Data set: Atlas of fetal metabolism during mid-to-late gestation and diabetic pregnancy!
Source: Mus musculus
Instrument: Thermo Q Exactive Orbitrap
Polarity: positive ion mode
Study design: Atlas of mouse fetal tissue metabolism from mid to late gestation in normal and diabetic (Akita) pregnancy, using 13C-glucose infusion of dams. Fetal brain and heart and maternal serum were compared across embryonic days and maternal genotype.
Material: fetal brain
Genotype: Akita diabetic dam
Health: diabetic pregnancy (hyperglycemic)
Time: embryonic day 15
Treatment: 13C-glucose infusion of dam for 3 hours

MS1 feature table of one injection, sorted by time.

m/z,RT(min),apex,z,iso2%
139.017,2.10,5.1e4,-,-
462.295,2.16,1.4e5,-,-
152.047,2.16,1.1e5,-,-
125.071,2.16,1.1e5,-,-
381.296,2.16,8.5e4,-,-
283.247,2.16,6.5e4,-,-
283.311,2.16,4.8e4,-,-
222.052,2.21,2.0e5,-,-
151.096,2.21,1.7e5,-,-
168.122,2.21,1.4e5,-,-
173.128,2.21,7.6e4,-,-
277.117,2.21,4.0e4,-,-
394.351,2.21,3.8e4,-,-
258.169,2.21,3.5e4,-,-
304.210,2.26,1.2e5,-,-
100.076,2.26,1.0e5,-,-
314.145,2.26,9.0e4,-,-
330.168,2.26,6.8e4,-,-
282.660,2.26,4.1e4,-,-
207.123,2.26,3.5e4,-,-
298.151,2.26,3.0e4,-,-
136.061,2.31,1.1e5,-,-
164.066,2.31,5.5e4,-,-
134.081,2.31,3.4e4,-,-
297.143,2.31,3.1e4,-,-
198.112,2.31,2.7e4,-,-
86.060,2.37,1.0e5,-,-
579.366,2.37,8.1e4,-,-
224.185,2.37,2.9e4,-,-
216.066,2.37,2.8e4,-,-
234.133,2.42,1.9e5,1,-
509.182,2.42,8.2e4,1,-
174.021,2.42,7.8e4,-,-
212.083,2.42,5.8e4,-,-
283.336,2.42,5.2e4,-,-
212.177,2.42,3.8e4,-,-
192.122,2.42,3.5e4,-,-
432.236,2.42,3.2e4,-,-
216.122,2.42,2.7e4,-,-
244.117,2.42,2.3e4,-,-
